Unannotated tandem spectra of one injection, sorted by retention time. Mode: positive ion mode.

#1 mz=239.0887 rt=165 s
Strong (> 25 %): 239.0897
Medium (5–25 %): 228.9699,225.0072,216.9272,184.0123,177.0310,162.0977,133.0714,96.0897,84.9506
Weak (≤ 5 %): 221.9242,196.9200,149.0578,130.9064

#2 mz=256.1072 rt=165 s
Strong (> 25 %): 256.1071
Medium (5–25 %): 244.0585,239.1577,234.0925,233.1376,231.9397,227.1065,221.0645,218.0986,213.0840,207.9911,205.0891,200.9098,184.0755,181.0626,168.0536,161.0637,159.0557,149.0146,146.0357,141.0720,139.0564,138.0362
Weak (≤ 5 %): 240.1520,234.9470,233.0545,232.9116,223.0203,213.1347,203.9359,196.0847,189.0349,174.0720,133.0193

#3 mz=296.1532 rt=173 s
Strong (> 25 %): 296.1507
Medium (5–25 %): 294.1484
Weak (≤ 5 %): 291.0980,281.0592,279.0985,265.0234,263.1231,262.0912,253.9099,251.0827,249.1462,248.1354,245.0805,242.1032,237.8948,237.0600,235.1395,227.1083,224.0965,219.1034,211.0492,190.0494,185.0919,184.0732,175.1020,163.0275,155.0166,137.0747,129.0270,126.0877,90.0610,84.0765

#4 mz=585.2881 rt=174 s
Strong (> 25 %): 585.2887,583.2944

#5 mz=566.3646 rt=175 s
Strong (> 25 %): 564.3586,547.3320,133.0853,89.0593
Medium (5–25 %): 566.3636,548.3350,177.1120
Weak (≤ 5 %): 549.3395,309.1886,221.1424,90.0639,87.0448

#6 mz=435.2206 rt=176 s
Strong (> 25 %): 435.2249
Medium (5–25 %): 433.2037,382.0110,241.0612,141.0846,113.0603
Weak (≤ 5 %): 433.4984,415.0141,402.1874,390.0143,387.9690,384.1909,377.2674,361.0081,355.1471,353.2325,338.2126,337.1527,329.0089,322.1750,321.0944,320.1396,293.1436,287.0857,281.0370,269.1337,239.1164,223.0785,221.1129,220.0943,207.0064,186.9850,179.0453,175.1476,165.0694,133.0855

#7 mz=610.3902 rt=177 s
Strong (> 25 %): 608.3853,591.3587,133.0853,89.0598
Medium (5–25 %): 610.3896,592.3645,177.1116
Weak (≤ 5 %): 593.3620,221.1379,134.0907,87.0444

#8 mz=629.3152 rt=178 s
Strong (> 25 %): 629.3142,627.3194
Weak (≤ 5 %): 620.9984,607.2698,586.1910,528.6703,527.8347,527.0079,520.1866,507.1591,480.0699,466.2112,459.1320,439.0573,435.1086,434.1300,400.1330,366.1595,355.1981,316.1646,277.0732,233.1440

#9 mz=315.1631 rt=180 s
Strong (> 25 %): 315.1587,89.0583
Medium (5–25 %): 307.1768,293.1404,277.0920,251.0825,249.0625,239.1406,227.1052,207.0545,191.0967,188.1074,183.0820,177.1070,166.0887,161.0617,150.0585,145.0140,144.0749,127.0064,125.0568
Weak (≤ 5 %): 304.1133,297.1670,297.0800,295.0438,285.1379,264.8894,255.1668,235.0498,233.0673,230.0065,221.1472,209.0604,154.9927,91.0629,87.0399

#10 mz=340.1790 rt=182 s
Strong (> 25 %): 340.1795
Weak (≤ 5 %): 338.6763,338.1724,337.6754,325.0112,317.1541,277.0961,252.0808,241.1268,240.1080,238.0509,232.1254,228.1082,200.8082,164.0662,155.0534,144.0738,120.0467,89.0564

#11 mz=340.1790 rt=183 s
Strong (> 25 %): 340.1796
Weak (≤ 5 %): 338.6688,338.2009,338.1701,337.6727,336.8211,329.6930,321.1281,318.8224,317.9952,303.2781,302.0111,277.0878,267.1703,266.0969,262.0883,254.1460,238.1047,221.1391,219.0987,206.1853,177.1192,171.0714,166.0915,163.0244,161.0683,146.0989,133.0850,89.0570,85.0290

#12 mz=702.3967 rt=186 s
Strong (> 25 %): 702.3964
Weak (≤ 5 %): 699.4506

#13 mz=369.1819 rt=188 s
Strong (> 25 %): 369.1831
Medium (5–25 %): 226.0273,221.1374,195.0915,189.0466,177.1166,175.0995,173.0796,133.0884,89.0614
Weak (≤ 5 %): 367.1756,367.1252,362.2257,362.0668,358.0022,351.1359,348.1605,346.0477,313.1061,289.0936,283.1790,283.0907,278.0519,264.0304,242.0359,238.1085,230.9855,195.0420,175.1208,173.9813,158.9834,154.9387,131.9860

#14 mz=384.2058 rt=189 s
Strong (> 25 %): 384.2048
Medium (5–25 %): 254.1438,166.0912,144.0783,133.0847,89.0593
Weak (≤ 5 %): 382.6675,382.2012,381.6957,373.7143,373.2193,363.1799,358.6653,351.7023,309.1910,298.1775,283.1910,283.1645,282.1140,278.0988,277.0980,232.1319,229.9167,207.0580,188.1048,178.1219,177.1137,146.0222

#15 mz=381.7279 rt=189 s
Strong (> 25 %): 373.2118,210.1153,188.1021,177.1124,166.0895,144.0765,133.0870,89.0591
Medium (5–25 %): 380.1810,373.1776,359.6880,359.1883,351.2006,337.1688,277.0972,275.9900,254.1453,251.0791,235.2713,232.1299,205.0890,189.0438,178.1123,161.0656,131.0722,122.0575,102.0686,91.0698,90.0610

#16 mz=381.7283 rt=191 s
Strong (> 25 %): 373.2152,232.1225,218.0967,210.1191,188.1023,177.1118,166.0913,163.0240,144.0757,133.0853,89.0584
Medium (5–25 %): 365.2214,362.7269,362.2207,359.7008,349.6529,303.1447,291.1475,262.1292,235.0753,233.0689,221.1444,217.1056,196.1193,196.0866,175.0946,173.0749,151.0676,143.0697,126.0235,103.0781,103.0442,102.0097,80.0540

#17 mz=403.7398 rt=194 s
Strong (> 25 %): 254.1388,233.0700,232.1268,210.1156,177.1142,144.0771,133.0858,89.0595
Medium (5–25 %): 402.2068,396.2431,395.7259,395.2086,393.7646,373.2097,357.9902,352.7047,346.1662,320.1424,299.1716,283.1781,245.1331,243.1468,221.1425,221.0681,199.1162,188.1059,178.1172,175.0948,166.0912,163.0328,155.0967

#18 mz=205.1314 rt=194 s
Strong (> 25 %): 205.1327
Medium (5–25 %): 203.0463,196.1316,181.0289,178.1225,162.9781
Weak (≤ 5 %): 203.0219,202.9783,198.9924,194.0412,179.1220,176.0330,133.9654,133.0497,128.9471

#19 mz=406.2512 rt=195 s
Strong (> 25 %): 177.1117,133.0858,89.0596
Medium (5–25 %): 406.2532,265.1656,221.1381,168.1040,164.1050,155.1004,146.0947,124.0808,107.0690,87.0424,80.0540
Weak (≤ 5 %): 387.1777,363.2322,353.2289,349.1764,346.1280,341.1568,309.1891,266.0820,248.9107,235.0343,199.1252,166.0885,156.1028,142.0868,139.8412,134.0895,131.0591,110.0715,103.0385,102.0691,94.0302,90.0632

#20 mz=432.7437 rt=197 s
Strong (> 25 %): 430.2079,424.2263,413.6518,379.2460,355.0728,354.9752,352.9821,350.1299,316.0949,306.1622,295.9778,252.1690,249.0844,239.1257,207.0013,203.0742,199.1233,197.1017,196.0881,195.0939,191.0891,188.1073,183.1543,181.0399,168.0611,166.0845,163.0249,155.0976,147.0645,139.0319,133.0835,119.0531,103.0730,103.0372,89.0603,87.0422

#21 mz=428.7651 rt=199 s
Strong (> 25 %): 177.1123,133.0852,89.0587
Medium (5–25 %): 373.7148,318.7087,309.1933,302.6931,221.1389,199.1269,186.1181,175.0980,164.1088,155.0984,146.0948,134.0903,102.0670,93.0731,87.0427,80.0548
Weak (≤ 5 %): 406.2251,396.0215,395.2300,386.1095,339.1483,327.1984,239.1527,221.1071,200.1311,165.1035,161.1104,132.8210,131.0686,120.0793,107.0720,98.0632,90.0612

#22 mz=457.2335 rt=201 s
Strong (> 25 %): 446.2520,221.1369,177.1098,166.0885,133.0846,89.0594
Medium (5–25 %): 454.7177,450.8622,450.2796,446.7039,413.1942,410.1725,405.9951,354.0290,350.1500,313.0032,291.0883,285.1883,283.1429,261.1354,251.0794,232.1369,230.1197,219.1198,217.1072,199.1282,199.0912,195.0872,188.1102,175.0970,151.0683,144.0361,133.0313,91.0762,87.0426,80.0522

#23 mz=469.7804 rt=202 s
Strong (> 25 %): 461.2658,188.1043,166.0907,133.0845,89.0582
Medium (5–25 %): 467.2683,450.7782,450.2794,448.7643,446.2383,409.8544,404.0104,395.2222,346.1439,298.1774,287.6844,276.1511,261.1278,260.2317,254.1421,250.0766,232.1283,221.1315,210.1117,209.1052,201.0074,177.1072,155.1008,144.0771,133.9683,131.0741,103.0360,87.0440

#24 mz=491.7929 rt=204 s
Strong (> 25 %): 483.7813,483.2831,221.1387,210.1132,177.1138,166.0895,133.0842,89.0588
Medium (5–25 %): 489.8210,489.2639,484.2915,480.8059,472.7804,472.2830,462.1832,437.2583,419.2635,320.1782,307.1553,283.1687,276.1492,267.1816,262.1186,254.1452,243.1546,241.1366,236.0606,232.1255,188.1013,178.1145,144.0744

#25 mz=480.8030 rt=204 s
Strong (> 25 %): 479.2482,177.1115,166.0890,155.0972,133.0855,89.0593
Medium (5–25 %): 478.2143,472.7894,353.2265,312.1543,283.1770,283.1537,265.1723,254.1435,243.1583,239.1461,233.0709,232.1306,227.0941,222.1437,221.1395,210.1043,208.1445,199.1242,188.1043,178.1129,175.0975,146.0926,144.0749,124.0803,113.0636,107.0759,90.0601,80.0532

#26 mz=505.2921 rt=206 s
Strong (> 25 %): 221.1395,210.1195,188.1059,177.1122,166.0925,133.0858,89.0588
Medium (5–25 %): 503.2675,502.8109,502.2700,502.2111,477.2763,450.7818,419.2680,419.2370,397.2373,385.1325,284.1389,265.1705,263.1501,254.1518,243.1533,232.1291,222.1447,217.0968,215.1007,199.1225,175.0967,168.1084,152.1110,144.0763,134.0921,117.0890,102.0686,87.0453

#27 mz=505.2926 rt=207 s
Strong (> 25 %): 221.1413,210.1141,188.1025,177.1118,144.0754,133.0855,89.0583
Medium (5–25 %): 505.2949,502.7716,371.2341,283.1747,265.1610,257.0890,254.1475,243.1570,230.1556,199.1264,190.1199,175.0974,166.0892,164.1033,155.0976,134.0913,90.0631,87.0425
Weak (≤ 5 %): 503.1634,495.2909,494.2972,479.2343,465.0378,415.0215,400.1445,349.1913,235.1436,232.1384

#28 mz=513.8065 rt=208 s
Strong (> 25 %): 513.8121,512.1979,507.4615,505.7963,505.2892,254.1404,243.1501,232.1260,221.1368,210.1146,188.1110,177.1097,166.0909,144.0780,133.0852,89.0584,87.0430
Medium (5–25 %): 510.8898,502.8191,482.1859,426.8457,360.0757,347.1645,265.1743,239.1580,219.1292,199.1269,184.1026,173.0720,168.1044,157.0769,137.0589,131.0766,124.0789

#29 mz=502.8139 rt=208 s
Strong (> 25 %): 501.2670,221.1404,177.1125,166.0894,133.0856,89.0605
Medium (5–25 %): 500.2109,500.0544,470.2371,454.0742,454.0167,437.1812,401.7004,349.8486,345.0012,316.0863,265.1626,263.1535,261.0244,257.1071,254.1409,250.1399,243.1462,232.1317,210.1141,199.1316,189.0463,188.1029,181.0092,178.1172,155.1019,146.0925,131.0729,116.9643,109.0567,103.0396

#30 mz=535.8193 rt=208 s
Strong (> 25 %): 535.8204,527.8082,527.3080,524.8314,221.1409,210.1179,177.1140,133.0853,89.0597
Medium (5–25 %): 534.2889,534.2598,533.3307,531.0925,528.2949,525.3290,521.3894,519.2340,408.4182,320.1088,316.6861,309.1881,289.1326,287.1442,277.1012,255.1367,254.1424,232.1325,231.1185,210.0483,188.1040,175.1015,166.0936,146.0950,146.0183,144.0740,90.0635

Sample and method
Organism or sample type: Homo sapiens
MS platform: maXis impact HD
This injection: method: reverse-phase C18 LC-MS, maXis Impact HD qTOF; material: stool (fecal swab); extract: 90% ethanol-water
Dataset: American Gut Phase 1 - Metabolomics
Tags: human, stool, fecal, metabolome
Repository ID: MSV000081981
